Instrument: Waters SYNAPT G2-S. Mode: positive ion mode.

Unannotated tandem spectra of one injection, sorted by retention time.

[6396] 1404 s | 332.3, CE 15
58.1|26
75.2|24
91.1|247
92.1|66
93.8|23
94.4|25
102.0|23
170.4|34
236.8|25
240.3|501
241.3|119
265.4|37
273.6|34
332.3|1000

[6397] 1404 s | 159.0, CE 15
120.1|1000
120.6|672
136.1|562
137.2|534
145.2|534
149.9|639
159.0|706

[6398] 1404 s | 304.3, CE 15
50.5|127
91.1|216
92.1|53
118.1|46
212.2|606
212.5|45
212.7|70
213.2|262
220.1|127
223.7|67
228.7|67
269.0|62
290.3|101
304.3|1000

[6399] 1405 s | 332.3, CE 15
79.1|18
91.1|224
91.4|25
92.1|56
101.0|12
139.9|13
158.0|13
163.0|21
195.0|18
219.0|35
240.3|692
241.3|136
329.8|17
332.3|1000

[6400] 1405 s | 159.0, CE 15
54.9|1000
61.7|528
131.0|780

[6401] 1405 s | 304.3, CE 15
91.1|460
91.1|132
138.9|88
182.6|119
191.9|177
199.2|106
212.2|721
212.2|727
227.8|195
252.9|89
274.8|97
279.2|106
291.0|89
304.3|1000

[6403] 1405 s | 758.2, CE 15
73.0|126
147.1|126
147.1|117
207.0|175
221.1|290
267.0|111
281.0|1000
282.1|115
283.0|125
327.0|119
341.0|556
342.0|132
415.0|156
429.1|143

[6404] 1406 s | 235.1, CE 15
68.1|562
88.5|312
89.7|259
130.3|250
133.0|225
142.3|250
143.7|325
146.2|300
191.0|250
193.0|363
212.5|238
214.9|1000
235.0|310
235.1|438

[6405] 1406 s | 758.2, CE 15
73.0|153
147.1|221
221.1|316
281.0|1000
282.0|122
283.0|170
327.0|204
341.0|420
342.0|137
355.1|203
415.0|150
429.1|225
503.1|127
758.2|341

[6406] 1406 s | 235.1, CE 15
68.8|443
139.9|702
158.1|426
173.0|319
192.4|298
194.9|617
197.0|319
204.4|1000
209.0|319
230.7|532
235.1|639

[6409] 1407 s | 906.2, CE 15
207.0|377
221.1|319
223.1|225
281.0|829
341.0|1000
342.0|257
355.1|656
356.1|333
357.1|206
429.1|823
430.1|533
431.1|223
656.2|199
906.2|788

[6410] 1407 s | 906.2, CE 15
73.0|379
207.0|225
221.1|412
222.1|133
281.0|397
281.0|285
341.0|796
342.0|144
343.0|247
355.1|1000
356.1|232
429.1|899
906.2|280
906.2|195

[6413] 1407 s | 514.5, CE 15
54.0|212
82.9|153
90.7|211
105.9|143
240.3|287
248.3|149
323.3|165
351.1|213
379.9|153
402.0|143
420.6|159
422.5|286
423.5|300
514.5|1000

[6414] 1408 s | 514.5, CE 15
83.1|104
223.6|80
240.3|294
322.1|85
359.4|87
365.2|99
408.2|83
422.5|446
423.5|423
445.7|152
485.6|80
487.9|99
514.5|293
514.5|1000

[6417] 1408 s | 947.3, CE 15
76.2|1000
95.5|510
172.1|617
174.7|517
194.9|778
347.6|725
351.2|651
413.4|644
471.8|613
539.9|523
540.8|658
649.9|590
825.2|543
907.2|879

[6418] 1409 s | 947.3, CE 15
242.2|875
343.7|614
361.0|511
398.4|500
526.5|591
577.1|636
667.0|625
684.5|898
742.8|636
743.0|545
752.4|489
890.5|523
903.5|1000
929.3|545

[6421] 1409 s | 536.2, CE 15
147.1|302
221.1|216
265.0|208
281.0|451
281.0|1000
282.0|272
282.0|597
283.0|216
290.8|216
327.0|328
364.2|218
399.9|204
415.0|209
423.6|194

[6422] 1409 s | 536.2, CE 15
93.5|75
147.1|356
148.1|210
149.0|85
207.0|172
265.0|114
281.0|1000
282.0|333
283.0|198
327.0|228
328.0|90
341.0|120
415.0|114
416.0|73

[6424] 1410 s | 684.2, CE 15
73.0|161
147.1|134
207.0|439
221.1|323
267.0|231
281.0|230
282.0|146
341.0|1000
342.0|302
355.1|338
429.1|258
429.1|216
430.1|171
684.2|237

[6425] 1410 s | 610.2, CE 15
73.0|212
147.1|217
221.1|575
265.0|139
267.0|713
268.0|117
281.0|474
282.0|131
355.1|1000
356.1|452
357.1|279
401.0|226
402.0|104
415.0|98

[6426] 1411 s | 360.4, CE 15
91.1|418
182.0|22
197.3|25
268.3|462
268.3|30
269.3|31
270.0|27
279.1|49
282.0|34
314.1|30
356.3|28
360.1|36
360.3|36
360.4|1000

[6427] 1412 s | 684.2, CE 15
73.0|227
147.1|265
207.0|346
221.1|512
267.0|432
281.0|177
341.0|1000
342.0|504
355.1|387
401.0|174
429.1|764
430.1|343
431.1|243
684.2|377

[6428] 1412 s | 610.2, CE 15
73.0|134
147.1|114
221.1|505
222.1|134
267.0|716
268.0|153
281.0|643
282.0|88
355.1|1000
356.1|400
357.1|177
401.0|301
402.0|286
610.2|208

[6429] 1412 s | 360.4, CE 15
91.1|147
92.1|17
105.0|19
188.6|19
226.1|19
229.8|30
268.3|587
269.3|89
271.3|24
283.6|31
324.8|22
326.0|22
342.3|21
360.4|1000

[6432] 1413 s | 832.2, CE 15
147.1|124
207.0|146
221.1|336
267.0|248
281.0|441
283.0|135
341.0|374
355.1|1000
356.1|159
393.0|87
415.0|95
429.1|92
811.4|95
832.2|426

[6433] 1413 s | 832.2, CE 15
73.0|177
207.0|257
221.1|404
267.0|358
268.0|225
281.0|917
282.0|162
283.0|185
341.0|285
342.0|186
355.1|1000
356.1|574
357.1|189
429.1|152

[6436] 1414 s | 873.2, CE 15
52.0|630
66.7|753
99.1|565
100.7|594
133.0|616
248.1|652
273.2|587
314.1|609
386.8|587
389.5|1000
570.8|732
647.4|688
858.9|573
867.7|688

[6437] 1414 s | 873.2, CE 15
245.2|688
287.2|638
340.5|625
358.3|688
445.1|795
450.3|900
457.4|688
470.6|1000
492.1|725
493.8|688
500.5|700
772.0|712
808.1|612
860.6|612

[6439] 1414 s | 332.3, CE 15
91.1|181
110.8|28
125.9|22
138.9|34
144.0|26
144.9|23
174.4|23
177.4|20
181.9|29
228.3|23
240.3|439
241.3|60
263.9|26
332.3|1000

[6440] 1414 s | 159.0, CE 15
60.6|1000
90.0|405
104.9|432
106.6|703
117.8|378
127.0|540
133.1|378
144.5|568
145.0|757
149.0|405

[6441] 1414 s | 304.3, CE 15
91.1|293
91.1|57
92.1|150
114.8|55
131.8|114
191.0|67
212.2|747
212.4|56
213.2|217
215.3|69
243.4|61
251.0|64
281.2|103
304.3|1000

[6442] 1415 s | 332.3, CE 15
79.1|16
91.1|370
92.1|35
119.1|29
131.0|16
159.0|21
165.0|24
191.0|20
219.0|24
240.3|545
241.3|50
298.0|13
326.2|25
332.3|1000

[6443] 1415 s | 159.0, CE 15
82.4|333
91.1|438
93.0|438
115.0|331
117.0|812
159.0|1000

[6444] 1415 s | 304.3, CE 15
69.2|101
90.0|63
91.1|569
92.1|70
157.0|78
160.1|122
191.0|122
206.9|75
210.3|55
212.2|1000
304.3|171
304.3|903
304.6|59

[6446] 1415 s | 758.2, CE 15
147.1|135
147.1|132
207.0|256
221.1|313
267.0|171
281.0|1000
282.0|112
282.0|140
327.0|115
341.0|377
355.1|198
415.0|182
429.1|195
758.2|253

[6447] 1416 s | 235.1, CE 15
57.3|466
74.7|328
80.2|259
88.2|272
99.5|569
115.0|379
140.9|621
164.9|259
178.9|1000
188.0|604
207.0|310
207.3|345
217.2|569
229.9|310

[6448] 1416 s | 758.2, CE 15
147.1|261
207.0|180
221.1|276
281.0|1000
282.0|267
283.0|147
341.0|131
341.0|351
342.0|152
355.1|162
415.0|176
503.1|165
504.1|135
758.2|225

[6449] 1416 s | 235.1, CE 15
59.5|1000
138.9|144
154.7|164
163.1|454
183.3|227
235.1|145
235.1|269

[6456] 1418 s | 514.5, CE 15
101.4|128
109.6|164
112.8|124
113.8|136
115.6|124
130.2|152
176.7|133
217.2|150
235.6|124
240.3|126
382.5|152
392.1|122
422.5|575
514.5|1000

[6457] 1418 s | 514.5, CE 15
61.3|63
113.4|72
232.1|60
237.3|71
240.3|264
309.3|69
320.8|64
398.0|93
422.5|634
423.5|71
447.4|79
478.3|69
481.0|54
514.5|1000

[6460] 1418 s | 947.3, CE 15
94.4|719
101.4|585
160.3|625
209.5|622
384.9|585
434.6|615
519.9|629
742.8|1000
763.9|622
782.2|763
860.2|645
866.1|593
905.2|585
919.0|593

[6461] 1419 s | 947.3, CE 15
195.4|257
359.0|408
396.1|372
423.4|403
495.4|440
663.5|419
783.4|283
794.8|445
807.4|330
814.3|283
818.8|272
843.6|340
873.6|1000
878.9|492

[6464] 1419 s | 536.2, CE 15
130.9|98
147.1|257
207.0|227
221.1|146
249.0|121
265.0|127
281.0|1000
282.0|151
325.0|113
327.0|250
328.0|104
341.0|119
362.4|102
415.0|154

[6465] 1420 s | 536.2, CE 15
147.1|209
147.1|85
207.0|86
249.0|104
265.0|130
281.0|1000
282.0|277
283.0|120
327.0|76
327.0|154
328.0|62
341.0|89
415.0|131
523.2|56

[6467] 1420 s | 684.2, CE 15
147.1|142
207.0|232
221.1|403
267.0|241
281.0|204
341.0|1000
342.0|252
343.0|138
355.1|392
356.1|140
401.0|136
429.1|452
430.1|162
684.2|314

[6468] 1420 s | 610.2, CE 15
221.1|128
221.1|571
267.0|612
268.0|211
281.0|410
282.0|125
327.0|113
355.1|1000
356.1|374
356.1|96
357.1|134
401.0|228
415.0|113
610.2|302

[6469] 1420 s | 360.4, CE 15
68.3|42
91.1|181
92.1|128
97.1|31
135.0|33
263.3|30
268.3|423
269.0|31
269.3|45
269.3|92
291.4|44
335.0|157
340.1|50
360.4|1000

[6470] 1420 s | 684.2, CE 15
73.0|178
147.1|171
207.0|327
221.1|402
267.0|289
281.0|189
325.0|136
341.0|1000
342.0|322
343.0|146
355.1|370
429.1|579
430.1|320
684.2|238

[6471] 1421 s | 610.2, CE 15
147.1|246
221.1|539
222.1|147
267.0|938
268.0|101
269.0|121
281.0|597
327.0|205
355.1|1000
356.1|439
357.1|278
401.0|292
403.0|98
610.2|242

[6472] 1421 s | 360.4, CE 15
72.6|31
91.1|159
197.2|25
222.0|36
228.9|52
242.9|27
249.4|24
268.3|577
268.8|62
269.3|158
283.2|27
299.6|32
332.7|30
360.4|1000

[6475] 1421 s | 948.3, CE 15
58.4|885
158.9|735
273.6|1000
362.8|735
372.5|806
379.5|894
421.9|806
446.3|850
604.5|859
633.4|947
649.0|743
786.3|735
797.6|823
870.5|850

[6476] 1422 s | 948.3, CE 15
332.5|350
347.3|525
550.8|525
552.7|525
567.5|394
581.2|401
593.3|358
626.6|336
663.9|401
715.3|350
802.2|336
888.3|1000
942.8|445
945.1|365

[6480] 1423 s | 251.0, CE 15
51.2|541
59.4|1000
62.9|448
72.5|424
73.2|494
77.0|372
86.2|342
90.9|442
125.1|343
126.0|389
135.3|360
156.7|354
219.9|378
232.0|349

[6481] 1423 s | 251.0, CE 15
57.2|290
78.7|355
79.0|306
79.0|450
126.1|791
142.2|371
147.1|1000
150.1|321
167.2|532
178.5|807
183.5|290
189.5|258
227.7|258
241.2|484

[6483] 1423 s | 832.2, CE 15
147.1|167
207.0|90
221.1|381
222.1|170
267.0|258
281.0|485
282.1|96
341.0|137
355.1|1000
356.1|148
357.1|123
503.1|104
740.0|85
832.2|394

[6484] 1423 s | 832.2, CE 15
73.0|100
147.1|71
207.0|112
221.1|339
267.0|147
281.0|427
282.0|169
327.0|72
341.0|196
355.1|1000
356.1|275
357.1|147
494.7|83
832.2|227

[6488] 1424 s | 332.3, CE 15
65.7|20
91.1|242
120.2|24
139.0|33
153.0|23
154.8|30
162.3|23
219.0|25
240.3|608
241.3|161
247.1|31
279.0|19
318.9|22
332.3|1000

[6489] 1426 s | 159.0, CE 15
68.3|469
85.0|812
89.0|1000
113.0|960
131.0|528

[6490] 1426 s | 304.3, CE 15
91.1|118
92.1|28
95.2|62
149.1|30
157.0|33
207.0|35
209.0|48
212.2|510
213.2|28
226.9|30
252.9|33
271.0|42
295.4|75
304.3|1000

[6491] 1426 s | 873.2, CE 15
59.1|469
141.1|551
287.0|571
311.5|1000
418.5|632
419.5|551
420.0|612
443.2|632
444.0|714
495.8|653
529.1|531
556.5|795
575.5|490
577.5|938

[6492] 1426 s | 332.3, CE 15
55.0|18
91.1|222
92.1|24
139.0|13
157.0|15
159.0|21
161.5|28
185.1|20
219.0|13
240.3|396
241.3|40
241.3|63
316.1|13
332.3|1000

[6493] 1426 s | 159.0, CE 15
99.0|1000
117.0|524
117.0|707

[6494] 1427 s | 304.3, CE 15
73.1|60
91.0|48
91.1|300
177.1|52
208.8|86
209.7|72
212.2|498
212.2|316
221.9|49
266.7|43
304.3|1000

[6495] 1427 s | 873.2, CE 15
74.1|773
178.1|811
312.5|547
313.5|1000
368.9|547
421.8|566
502.5|754
551.0|735
553.0|679
558.0|887
591.5|811
713.5|698
717.4|792
735.3|623

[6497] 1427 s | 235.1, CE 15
58.6|644
84.0|656
84.8|977
84.9|900
98.6|744
99.2|700
101.4|844
113.4|1000
126.0|800
156.4|866
174.5|933
197.4|711
200.9|678
204.7|689

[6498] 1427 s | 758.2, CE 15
147.1|293
221.1|238
281.0|1000
282.0|290
283.0|193
327.0|157
341.0|465
342.0|188
355.1|217
415.0|110
429.1|98
503.1|203
504.1|134
758.2|224

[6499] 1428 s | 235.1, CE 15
60.4|487
71.7|514
115.5|535
118.7|729
133.0|567
222.9|919
235.1|1000

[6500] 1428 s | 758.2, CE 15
147.1|156
207.0|138
221.1|170
267.0|80
281.0|1000
282.0|161
327.0|94
341.0|239
342.0|88
355.1|173
415.0|106
430.1|72
503.1|219
758.2|157

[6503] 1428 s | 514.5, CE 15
52.7|65
96.7|68
133.5|63
137.7|70
204.1|64
240.3|195
255.4|66
257.0|70
291.8|62
422.5|249
423.5|82
436.1|72
498.4|62
514.5|1000

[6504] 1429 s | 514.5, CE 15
170.8|113
226.2|86
226.3|46
240.3|229
241.3|60
260.7|40
363.6|65
374.3|57
422.5|385
423.5|179
437.2|53
491.0|80
514.5|325
514.5|1000

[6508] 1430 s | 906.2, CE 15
207.0|535
221.1|191
267.0|494
281.0|511
282.0|245
283.0|182
341.0|1000
343.0|201
355.1|849
356.1|271
429.1|712
430.1|188
848.2|195
906.2|196

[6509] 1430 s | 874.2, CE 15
78.9|540
321.7|540
361.7|609
371.6|655
419.4|575
439.3|667
447.0|793
459.7|839
497.0|1000
601.3|667
665.3|529
798.7|563
824.3|678
840.9|839

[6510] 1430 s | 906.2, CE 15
147.1|358
207.0|336
221.1|722
281.0|927
341.0|787
342.0|288
343.0|314
355.1|1000
356.1|397
357.1|522
429.1|599
430.1|356
431.1|709
906.2|688

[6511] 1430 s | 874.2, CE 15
328.5|695
366.0|576
380.7|746
391.0|627
448.0|1000
474.5|542
498.0|796
501.1|678
525.7|559
528.3|966
531.1|593
567.6|763
811.9|542
813.7|898

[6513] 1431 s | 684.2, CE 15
147.1|185
207.0|251
221.1|369
267.0|122
281.0|215
341.0|1000
342.0|322
343.0|113
355.1|312
356.1|93
429.1|478
430.1|126
431.1|84
684.2|227

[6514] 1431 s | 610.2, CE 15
147.1|339
221.1|692
267.0|680
268.0|160
281.0|417
282.0|236
327.0|98
355.1|1000
356.1|124
356.1|393
357.1|97
401.0|204
610.2|132
610.2|110

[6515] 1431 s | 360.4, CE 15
63.6|84
91.1|196
92.1|66
117.2|30
159.5|66
203.9|37
234.3|32
259.7|44
268.3|535
269.3|136
270.3|35
317.0|94
353.8|35
360.4|1000

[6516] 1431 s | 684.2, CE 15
147.1|166
207.0|332
221.1|296
267.0|205
281.0|117
282.0|96
341.0|1000
342.0|173
343.0|87
355.1|213
429.1|419
430.1|130
431.1|110
684.2|285

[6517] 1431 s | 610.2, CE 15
147.1|152
221.1|421
222.1|100
267.0|503
268.0|191
281.0|402
282.0|106
355.1|1000
356.1|355
357.1|181
358.1|84
401.0|121
401.0|98
610.2|119

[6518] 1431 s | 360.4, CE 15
91.1|94
91.1|50
91.1|47
93.3|47
101.7|43
105.0|40
170.2|52
268.3|95
268.3|299
269.3|70
271.3|54
296.9|40
338.7|52
360.4|1000

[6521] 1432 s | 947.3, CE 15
109.1|494
152.5|617
257.8|600
299.8|450
333.0|444
339.0|505
436.9|417
456.1|450
606.7|561
639.4|650
727.2|461
747.5|528
792.5|1000
906.2|503

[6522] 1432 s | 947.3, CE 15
79.1|608
193.7|483
259.1|1000
350.3|592
576.2|508
580.2|450
591.4|542
603.0|417
617.8|617
681.1|517
686.9|450
740.9|917
868.9|458
890.4|433

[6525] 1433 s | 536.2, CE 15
99.3|105
103.1|116
147.1|242
214.1|80
265.0|106
281.0|1000
282.0|221
283.0|234
327.0|125
377.7|94
415.0|98
416.0|84
503.1|110
534.2|82

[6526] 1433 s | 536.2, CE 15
147.1|969
149.0|348
221.1|369
281.0|1000
282.0|283
282.1|274
283.0|284
327.0|601
328.0|236
329.0|197
341.0|163
415.0|326
418.8|112
443.4|119

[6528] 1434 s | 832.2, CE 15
147.1|233
207.0|153
221.1|470
267.0|308
281.0|825
282.1|147
327.0|123
341.0|311
342.0|119
355.1|1000
356.1|572
479.2|135
631.6|124
832.2|264

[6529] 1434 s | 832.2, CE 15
73.0|141
147.1|305
221.1|441
267.0|306
268.0|191
269.0|133
281.0|722
282.0|208
341.0|422
355.1|1000
356.1|124
356.1|176
357.1|187
832.2|333

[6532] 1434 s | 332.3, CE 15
59.4|20
64.7|18
88.6|20
91.1|306
138.9|21
147.5|28
197.0|22
201.2|18
207.0|19
240.3|442
241.3|69
268.9|19
326.9|18
332.3|1000

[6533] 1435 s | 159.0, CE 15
59.6|268
68.0|339
99.0|286
112.9|393
114.1|804
120.3|625
122.3|268
131.1|428
131.7|339
140.2|1000
153.4|982
154.7|297

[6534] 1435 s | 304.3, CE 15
60.4|87
91.1|299
92.1|181
95.1|87
116.4|311
120.9|108
129.2|79
165.7|349
182.4|104
184.2|94
212.2|1000
300.1|133
304.3|817
304.3|774

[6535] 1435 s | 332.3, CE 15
91.1|176
92.1|35
123.0|10
139.0|31
139.9|11
219.0|53
240.3|439
241.3|91
242.3|21
261.1|8
269.1|12
286.1|15
292.1|8
332.3|1000

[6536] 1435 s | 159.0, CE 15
115.0|594
159.0|667
159.1|1000
